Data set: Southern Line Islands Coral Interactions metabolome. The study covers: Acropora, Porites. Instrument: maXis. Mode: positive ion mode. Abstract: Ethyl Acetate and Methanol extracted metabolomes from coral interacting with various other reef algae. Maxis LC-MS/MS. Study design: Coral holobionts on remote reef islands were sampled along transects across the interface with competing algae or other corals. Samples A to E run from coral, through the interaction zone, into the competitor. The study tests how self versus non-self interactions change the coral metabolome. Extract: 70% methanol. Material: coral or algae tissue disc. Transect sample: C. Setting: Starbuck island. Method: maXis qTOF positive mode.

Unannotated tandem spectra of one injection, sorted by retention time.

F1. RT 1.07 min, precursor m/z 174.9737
138.950 100
156.965 72
120.955 55
140.963 46
142.984 34
174.975 33
89.950 32
133.984 28
168.964 27
116.974 27
158.960 27
122.946 23
136.975 23
132.903 23
151.007 23
122.975 13
134.942 11
166.999 11

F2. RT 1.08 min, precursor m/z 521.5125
442.482 100
507.491 48
451.487 46
519.020 35
452.043 34
452.500 33
395.487 32
489.489 32
470.146 30
164.917 30
480.477 30
498.487 29
425.489 29
434.001 28
386.476 28
492.497 28
451.899 27
507.558 26
444.491 25
472.181 25
499.496 25
510.504 24

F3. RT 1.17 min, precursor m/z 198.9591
174.973 100
156.961 70
176.972 41
139.949 35
138.956 29
158.959 28
140.961 28
196.047 28
121.951 27
96.941 27
116.931 25
129.016 25
130.974 24
84.962 23
160.979 20
104.948 17
177.162 17
126.040 16
154.985 14
157.943 7

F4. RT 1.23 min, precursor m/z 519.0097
507.500 100
451.497 93
498.493 76
442.487 54
508.002 43
441.195 42
403.848 40
386.476 39
490.384 39
499.003 38
371.961 37
433.479 37
460.499 37
424.968 35
275.040 35
445.378 35
489.485 34
368.985 32
424.488 31
449.828 31
448.432 29
450.910 29

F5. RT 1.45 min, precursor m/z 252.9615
198.930 100
234.952 66
156.974 34
146.914 32
212.929 32
216.938 30
181.914 30
199.939 29
119.084 28
179.912 27
135.011 26
235.935 26
117.071 24
149.098 24
183.908 24
200.926 24
208.937 23
219.921 23
134.940 23
195.918 22
218.936 22
186.884 21

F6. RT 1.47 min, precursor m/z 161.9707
144.080 100
127.050 24
143.067 24
155.057 24
117.068 23
145.082 22
119.968 22
142.060 22
142.088 22
139.980 20
129.971 19
142.121 19
97.037 19
102.889 19
160.094 19
145.040 14
121.995 11

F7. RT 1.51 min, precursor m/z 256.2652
236.940 100
113.059 58
212.897 52
182.930 50
235.948 50
198.953 48
161.037 45
158.932 41
198.919 41
167.921 40
201.917 40
134.946 39
230.926 39
165.910 38
218.943 38
183.914 37
217.942 37
234.940 37
196.903 36
200.926 36
152.952 35
142.941 34

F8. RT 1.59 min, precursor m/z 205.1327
174.984 100
164.963 53
191.060 41
182.986 41
163.008 37
118.068 35
145.064 34
159.980 34
122.977 32
138.969 31
178.909 28
156.971 28
166.965 24
120.079 18

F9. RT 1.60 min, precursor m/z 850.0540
808.001 100
808.995 23
739.600 17
644.680 16
808.085 13
628.640 12
810.019 12
811.017 9
809.108 8
696.705 7
810.705 7
631.678 7
812.729 7
835.809 7
490.776 5
842.578 4
274.762 4
683.035 2

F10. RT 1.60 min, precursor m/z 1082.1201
161.107 100
144.080 52
162.127 22
853.730 15
145.084 13
943.998 13
818.134 13
115.098 12
162.110 12
182.089 12
85.067 12
157.083 12
159.809 12
788.285 12
158.058 11
953.611 11
163.044 10
163.069 10
652.832 9
944.958 9
747.377 8
922.015 8

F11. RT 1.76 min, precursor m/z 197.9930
138.951 100
174.977 91
156.959 60
123.085 40
139.963 36
156.989 35
194.004 35
158.925 35
192.982 35
120.953 32
187.124 32
134.942 31
158.968 31
99.928 30
95.084 29
140.961 29
146.943 29
157.954 29
100.958 27
138.081 27
106.991 26
116.979 26

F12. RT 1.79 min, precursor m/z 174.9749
156.962 100
106.994 57
116.977 49
139.959 31
125.002 29
138.954 26
158.971 26
138.845 25
116.933 25
157.952 24
131.944 24
130.003 22
133.977 22
158.120 21
122.951 19
94.898 17
135.945 17
140.955 17
120.957 16
142.029 12
113.937 9

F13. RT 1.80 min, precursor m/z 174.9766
174.974 100
138.949 78
120.956 61
94.912 51
133.980 49
140.959 40
146.051 40
48.902 37
106.962 37
107.013 37
122.950 37
156.970 34
130.010 31
120.938 30
158.978 26
116.976 25

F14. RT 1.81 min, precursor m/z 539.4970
395.480 100
451.476 52
480.482 41
433.462 37
433.006 34
414.472 31
442.484 31
498.856 30
505.775 28
362.358 26
395.991 26
188.986 24
323.912 24
381.002 23
424.480 23
177.170 22
348.832 21
368.981 21
491.888 21
494.793 21
418.848 21
466.825 21

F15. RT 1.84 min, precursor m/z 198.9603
138.952 100
156.961 93
174.970 91
104.063 40
177.003 39
120.956 34
140.945 33
176.978 31
116.933 31
116.985 31
106.046 29
118.947 29
161.910 28
139.954 27
176.001 26
134.942 25
152.958 25
110.013 24
136.975 22
144.969 22
122.947 20
182.982 20

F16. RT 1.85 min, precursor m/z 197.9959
138.950 100
156.961 77
174.973 35
116.978 28
139.079 19
139.952 19
51.001 18
104.962 16
105.070 15
106.995 15
101.958 15
116.935 15
140.904 15
115.055 14
138.901 14
141.970 14
128.030 14
176.990 14
120.951 13
122.946 13
140.959 13
158.971 13

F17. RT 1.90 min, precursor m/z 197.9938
174.971 100
157.968 34
138.977 33
116.966 32
156.962 31
116.933 29
112.088 28
139.949 28
120.953 26
96.941 26
158.967 25
136.975 24
134.947 24
100.952 23
140.961 22
129.040 20
152.950 20
175.972 19
138.951 19
169.983 19
122.946 16

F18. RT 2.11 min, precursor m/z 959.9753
941.467 100
480.853 98
754.653 98
957.986 95
812.797 88
503.088 85
958.053 76
872.658 73
951.602 71
847.640 54
664.822 46
789.151 39
856.523 34
922.244 22
825.312 15

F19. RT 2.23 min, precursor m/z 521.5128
498.490 100
498.992 83
451.486 55
339.348 47
507.490 44
451.997 41
444.856 39
477.154 38
406.363 35
508.010 35
424.482 34
489.670 33
395.478 32
424.455 32
467.780 32
480.500 32
481.001 31
408.235 30
318.849 29
466.773 29
442.491 28
365.924 28

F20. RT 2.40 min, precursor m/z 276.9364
234.953 100
213.164 58
229.058 54
136.935 50
113.967 47
210.945 47
192.960 46
212.920 45
233.915 42
252.969 42
183.957 41
152.955 39
185.898 39
194.909 39
241.009 39
173.931 38
233.109 38
100.990 37
186.104 37
202.987 37
116.967 36
217.226 36

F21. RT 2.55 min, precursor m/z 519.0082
507.502 100
498.495 96
498.501 81
433.472 66
451.494 58
395.475 54
517.497 52
507.992 51
386.471 46
373.040 44
395.987 44
458.306 43
468.861 42
384.959 41
448.820 41
452.000 40
442.986 39
468.809 36
424.468 35
404.494 34
442.482 34
480.491 32

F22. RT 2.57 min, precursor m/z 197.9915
174.971 100
138.951 58
156.961 32
175.993 27
139.952 26
122.010 26
120.955 24
176.985 22
116.931 22
115.053 21
150.955 21
176.971 20
118.963 20
140.959 20
117.960 19
176.977 19
121.942 18
179.061 18
116.974 17
134.940 17
157.957 17
158.971 17

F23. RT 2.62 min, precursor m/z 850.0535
808.005 100
809.005 18
267.126 17
691.728 16
850.065 15
656.182 14
674.696 13
510.764 11
740.682 11
656.646 10
834.635 7
810.036 7
810.211 5
738.614 2

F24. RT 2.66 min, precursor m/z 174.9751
156.962 100
138.951 94
158.972 67
174.973 66
122.950 37
152.950 37
120.957 31
160.089 31
112.983 30
139.947 29
150.953 28
147.119 27
91.054 26
92.904 21
106.991 20
138.985 20
144.050 19
144.131 13
139.004 8
116.937 7

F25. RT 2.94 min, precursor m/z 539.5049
507.501 100
498.487 80
442.500 55
480.480 49
507.990 36
416.752 34
479.945 32
489.987 31
203.143 29
442.470 29
451.504 29
391.311 27
518.992 27
487.795 26
480.992 25
504.790 24
367.853 22
498.989 21
505.877 21
515.398 20
507.450 20
440.743 19

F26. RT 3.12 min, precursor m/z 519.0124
451.492 100
507.504 96
442.483 82
498.490 77
489.516 50
507.993 50
480.987 49
443.499 48
395.479 47
507.463 45
386.468 40
449.461 38
500.039 38
510.000 37
436.850 36
452.479 36
442.982 35
325.300 34
389.805 33
395.987 33
448.398 32
480.488 32

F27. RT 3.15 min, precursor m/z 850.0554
807.997 100
808.111 38
809.000 36
612.806 18
658.948 11
637.423 10
809.999 10
813.535 10
806.748 10
775.079 9
719.067 9
850.064 7
539.209 4

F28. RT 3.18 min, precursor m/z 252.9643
198.932 100
216.937 65
234.953 43
218.930 29
199.113 28
239.119 25
200.937 25
120.981 24
151.004 24
101.950 23
165.904 22
168.923 22
201.923 22
183.909 21
217.939 21
158.935 20
166.960 20
100.954 18
167.001 18
164.930 17
73.059 17
199.911 17

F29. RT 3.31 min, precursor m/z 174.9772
138.952 100
156.965 56
174.974 35
106.995 29
136.937 28
163.965 28
112.979 27
120.087 26
76.021 26
120.950 26
100.954 24
106.964 22
116.931 21
142.017 19
122.947 18
158.965 8

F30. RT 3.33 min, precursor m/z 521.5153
395.479 100
451.488 87
498.496 82
489.497 62
507.994 61
238.000 43
433.478 39
370.699 38
442.986 36
516.495 35
518.997 35
348.973 34
431.095 33
398.824 32
480.469 32
216.276 30
442.481 30
337.126 29
397.934 29
424.471 28
353.105 28
449.786 28

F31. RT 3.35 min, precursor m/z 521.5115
442.481 100
451.488 75
498.486 37
507.999 33
507.503 29
480.487 26
205.143 20
431.496 20
395.991 20
489.496 20
386.476 19
499.193 19
433.508 19
518.998 19
519.283 19
261.254 18
490.005 18
439.875 18
442.032 18
451.977 17
503.481 17
425.937 16

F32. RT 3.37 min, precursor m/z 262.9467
244.935 100
261.128 60
165.004 57
109.101 56
197.015 50
168.004 50
178.123 46
107.050 43
221.012 43
154.931 42
183.931 42
163.140 40
213.048 40
155.918 39
181.086 39
172.949 39
224.947 37
234.954 37
205.126 36
226.923 36
147.109 35
148.955 35

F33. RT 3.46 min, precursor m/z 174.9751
138.952 100
124.976 35
142.992 35
159.970 30
120.933 29
156.964 29
106.989 28
152.960 28
158.967 28
112.048 27
140.945 26
143.072 26
116.929 25
155.978 20
170.962 16
171.087 15
141.091 10
141.039 9

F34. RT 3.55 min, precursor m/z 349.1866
349.184 100
185.098 10
323.930 9
186.852 9
264.867 9
159.003 9
280.916 8
347.158 8
260.920 7
273.892 7
230.917 7
227.071 7
301.161 7
249.075 6
286.886 6
263.162 6
167.081 6
179.098 6
205.131 5
340.276 5
256.872 4
254.914 3

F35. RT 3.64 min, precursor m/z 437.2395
437.237 100
345.843 25
175.120 23
414.861 22
274.083 21
426.175 18
145.017 18
403.672 17
350.876 16
182.912 16
356.194 16
395.203 16
420.368 15
342.833 14
252.106 13
276.931 13
325.188 13
399.170 12
408.336 12
229.013 11
434.283 11
370.860 10

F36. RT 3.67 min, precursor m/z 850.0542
808.000 100
808.993 40
850.046 22
803.252 21
277.222 16
613.694 16
768.609 16
343.009 15
582.764 14
808.467 13
550.727 12
826.283 12
553.112 11
641.112 11
346.105 11
808.112 11
807.817 10
810.070 10
725.743 9
807.681 9
657.804 8
737.982 8

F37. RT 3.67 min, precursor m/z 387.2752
205.132 100
178.121 93
154.963 41
136.989 39
328.888 38
149.020 35
268.911 34
322.938 32
295.187 31
178.143 29
368.870 29
233.130 28
198.888 27
299.095 27
326.992 27
334.864 27
106.087 25
268.875 25
123.083 24
347.885 24
206.133 23
251.222 23

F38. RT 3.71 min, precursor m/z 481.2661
481.260 100
422.133 29
404.203 27
207.212 26
388.811 25
159.088 23
163.077 23
205.131 23
298.342 23
140.914 21
314.161 20
155.109 19
244.012 18
367.819 17
449.073 17
414.269 17
306.197 16
421.091 11
203.098 10
408.070 10
477.385 10
477.689 8

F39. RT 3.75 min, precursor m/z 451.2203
216.836 100
356.415 100
327.925 98
449.284 90
156.085 87
246.122 87
418.147 85
449.241 77
129.099 73
289.078 73
323.223 73
330.811 73
188.067 71
359.250 71
391.202 69
187.105 67
321.117 65
341.231 65
145.067 63
275.112 63
393.199 62
371.090 58

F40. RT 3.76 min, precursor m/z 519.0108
507.504 100
498.986 71
451.488 61
442.494 53
133.091 46
499.020 43
425.394 41
498.510 40
449.229 39
424.473 38
454.241 37
404.487 36
427.840 36
228.131 35
430.202 35
445.037 35
461.007 35
395.486 34
411.822 34
458.344 33
309.665 32
348.973 32

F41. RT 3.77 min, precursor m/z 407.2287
407.226 100
234.152 30
299.870 29
323.221 29
205.131 28
164.919 27
250.995 27
121.108 26
286.929 26
309.819 26
339.267 24
282.874 24
349.159 24
109.068 23
330.178 23
243.102 22
293.858 22
307.884 22
405.220 22
405.157 21
276.100 20
322.209 20

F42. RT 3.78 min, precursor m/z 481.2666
481.262 100
128.074 5
148.074 5
214.089 5
334.933 4
184.890 4
216.924 4
375.320 4
355.173 4
398.168 4
349.926 4
350.131 4
240.144 4
221.124 4
377.320 4
205.131 3
229.139 3
404.079 3
413.273 3
291.951 3
323.930 3
239.146 3

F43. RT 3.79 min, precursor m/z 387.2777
205.130 100
206.134 17
279.118 15
101.888 13
219.948 13
295.156 12
346.816 12
192.882 11
167.060 10
179.117 10
303.378 10
361.290 10
281.090 10
127.038 10
207.131 10
178.123 9
222.060 9
337.155 9
341.069 9
313.914 9
145.103 8
361.207 8

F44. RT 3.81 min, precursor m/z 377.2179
375.208 100
218.177 91
310.867 78
263.120 72
263.873 72
264.980 72
115.012 66
168.047 66
158.110 58
167.048 58
285.932 57
285.966 57
216.004 55
253.001 55
295.187 55
264.177 54
300.857 54
311.187 54
319.181 54
375.184 54
220.873 52
321.199 52

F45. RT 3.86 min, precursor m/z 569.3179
569.312 100
347.399 23
407.009 22
409.209 18
413.273 18
511.250 18
521.808 18
249.157 17
301.949 17
240.089 16
316.136 15
367.865 15
431.946 14
289.024 13
369.998 13
567.339 13
490.816 12
415.153 11
373.306 11
452.775 10
487.826 10
321.152 9

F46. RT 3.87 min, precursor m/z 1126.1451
205.130 100
603.813 20
965.194 19
209.125 18
912.923 17
956.249 17
206.133 15
896.573 14
802.762 13
948.093 13
978.017 13
943.955 13
205.237 12
376.269 12
207.100 12
153.051 10
178.114 9
944.963 9
1007.548 9
1019.810 9
915.522 8
1057.512 8

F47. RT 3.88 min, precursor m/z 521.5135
498.497 100
508.004 71
442.486 61
480.479 58
489.485 57
395.487 46
507.494 44
444.496 42
493.297 40
340.100 36
435.470 36
499.031 36
460.508 35
424.513 34
451.489 34
442.985 34
404.485 33
498.996 33
424.475 32
434.490 32
441.484 32
500.493 31

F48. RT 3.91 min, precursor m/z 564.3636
133.086 100
177.117 69
298.940 64
211.205 58
354.135 58
169.045 57
165.070 55
407.275 54
95.084 50
465.918 49
228.916 48
547.295 46
374.029 45
541.226 45
203.101 44
314.881 44
391.276 44
484.224 44
264.993 43
551.695 43
112.073 42
434.822 42

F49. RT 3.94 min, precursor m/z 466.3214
349.398 100
119.086 86
273.119 86
341.044 75
250.163 71
341.250 69
219.131 68
267.116 68
158.079 66
118.967 65
131.120 60
412.291 60
110.974 57
287.017 57
358.229 57
446.853 57
227.143 56
290.172 53
195.125 52
337.258 52
300.032 51
135.081 49

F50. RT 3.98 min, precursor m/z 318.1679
205.130 100
206.135 44
107.087 29
217.120 25
254.202 24
292.965 24
144.095 24
271.004 23
255.091 22
271.981 22
127.146 22
227.098 22
267.132 22
213.004 20
278.911 20
137.091 20
315.658 20
279.790 19
202.106 19
316.189 19
228.871 18
297.912 18

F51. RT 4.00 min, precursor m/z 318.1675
205.130 100
240.104 23
173.053 21
122.107 20
167.096 20
206.136 19
289.965 19
204.137 18
147.124 17
161.130 17
195.888 17
124.076 16
204.934 15
216.961 15
261.882 15
247.081 15
159.973 15
288.905 15
312.114 15
316.192 15
178.119 14
179.125 14

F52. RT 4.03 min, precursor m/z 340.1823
340.179 100
242.922 40
337.674 38
291.142 36
218.098 36
241.034 36
304.902 34
294.903 33
196.138 32
205.137 31
279.208 29
280.150 27
250.906 26
312.100 26
164.919 25
169.052 25
259.158 25
260.916 24
210.075 23
338.197 23
228.086 21
230.926 21

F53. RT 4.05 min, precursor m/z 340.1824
278.872 100
149.137 96
253.198 94
259.139 81
144.074 79
215.896 79
156.107 77
174.076 74
204.872 68
195.014 66
283.917 60
133.094 58
304.194 58
233.048 57
240.040 55
248.997 55
317.184 53
48.065 45
300.902 40
295.078 30
160.089 26
338.164 21

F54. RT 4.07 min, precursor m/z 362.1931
183.149 100
362.195 98
205.131 30
156.136 22
133.092 22
142.934 20
143.942 20
338.908 19
252.894 19
181.080 18
185.093 18
188.201 18
161.133 17
343.179 17
263.905 17
320.903 17
315.185 16
266.086 16
337.009 16
149.023 16
360.189 16
228.877 15

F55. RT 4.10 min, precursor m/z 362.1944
183.149 100
156.139 93
362.191 18
205.132 14
209.957 9
204.992 8
51.952 8
297.198 8
133.088 8
216.936 8
290.898 8
252.726 7
300.877 7
157.103 7
230.923 7
326.076 7
201.129 7
258.098 7
360.266 7
230.104 6
243.133 6
273.096 6

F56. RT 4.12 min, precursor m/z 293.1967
230.107 100
212.098 77
194.085 48
257.117 43
193.120 39
239.107 25
207.133 22
211.129 20
184.121 19
140.102 15
202.131 13
231.111 13
240.117 13
175.115 12
262.143 12
151.923 12
202.155 11
189.837 11
232.071 11
138.128 10
140.013 10
157.143 10

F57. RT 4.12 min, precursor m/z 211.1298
157.053 100
105.954 73
193.148 63
194.084 62
138.074 61
204.972 61
139.044 59
156.974 59
176.981 58
193.129 58
125.984 56
133.975 56
140.048 56
169.052 56
93.101 54
115.006 54
153.060 54
122.999 53
139.007 53
96.935 52
129.063 52
137.031 52

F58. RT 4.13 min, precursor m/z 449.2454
258.100 100
240.090 81
285.113 79
267.103 64
276.108 61
138.129 27
268.057 21
238.067 21
331.895 19
259.106 19
262.120 19
113.867 18
334.653 17
386.836 17
405.217 17
107.996 16
115.081 16
212.041 16
353.128 16
303.136 16
196.052 16
240.055 16

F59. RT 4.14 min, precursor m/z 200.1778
138.950 100
120.953 81
177.014 56
116.985 52
116.933 45
159.113 45
156.964 43
128.957 41
138.969 37
129.928 35
156.986 35
175.073 34
106.991 32
174.973 32
122.946 31
142.076 30
176.975 29
156.077 28
165.995 27
177.072 27
150.953 27
120.994 24

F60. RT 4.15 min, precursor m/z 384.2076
205.132 100
183.150 13
178.120 12
156.137 5
384.207 3
206.135 2
184.151 2
223.140 1
